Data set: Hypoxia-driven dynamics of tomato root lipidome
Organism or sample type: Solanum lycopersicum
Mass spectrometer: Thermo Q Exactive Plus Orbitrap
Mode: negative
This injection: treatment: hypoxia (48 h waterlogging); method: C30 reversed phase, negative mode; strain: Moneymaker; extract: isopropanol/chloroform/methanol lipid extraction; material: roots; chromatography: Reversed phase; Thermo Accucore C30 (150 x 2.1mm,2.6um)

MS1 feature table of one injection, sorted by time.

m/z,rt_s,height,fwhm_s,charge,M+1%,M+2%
429.195,332,2.1e5,10,1,36,-
115.915,332,1.7e5,6,-,-,-
219.878,332,1.7e5,19,-,-,-
115.923,332,1.5e5,98,-,-,-
414.127,332,1.4e5,19,-,-,-
132.899,332,1.4e5,17,-,-,-
496.973,332,1.2e5,22,-,-,-
170.832,332,8.5e4,9,-,-,-
294.950,332,7.7e4,27,-,-,-
454.114,332,7.5e4,8,-,-,-
576.092,332,6.6e4,17,-,-,-
172.829,332,6.0e4,10,-,-,-
173.868,332,5.5e4,11,-,-,-
168.835,332,5.4e4,17,-,-,-
416.228,332,5.1e4,19,-,-,-
130.928,333,4.2e5,18,-,-,-
377.164,333,3.9e5,17,1,21,-
658.391,333,3.0e5,10,1,49,19
220.877,333,2.1e5,19,-,-,-
222.878,333,2.1e5,22,-,-,-
395.153,333,2.0e5,19,-,-,-
144.959,333,1.7e5,19,-,-,-
190.888,333,1.3e5,22,-,-,-
427.164,333,1.3e5,17,1,26,45
408.335,333,1.1e5,8,-,-,-
221.878,333,1.1e5,17,-,-,-
188.887,333,9.0e4,10,-,-,-
462.255,333,8.9e4,6,-,-,-
643.179,333,8.6e4,25,1,59,-
260.916,333,8.1e4,21,-,-,-
455.113,333,8.1e4,8,-,-,-
183.897,333,7.0e4,19,-,-,-
457.113,333,6.8e4,17,-,-,-
530.934,333,6.4e4,22,-,-,-
341.270,333,6.4e4,13,-,-,-
465.009,333,6.1e4,21,-,-,-
457.317,333,6.1e4,39,-,-,-
510.989,333,6.0e4,17,-,-,-
592.265,333,5.9e4,18,-,-,-
456.114,333,5.8e4,14,-,-,-
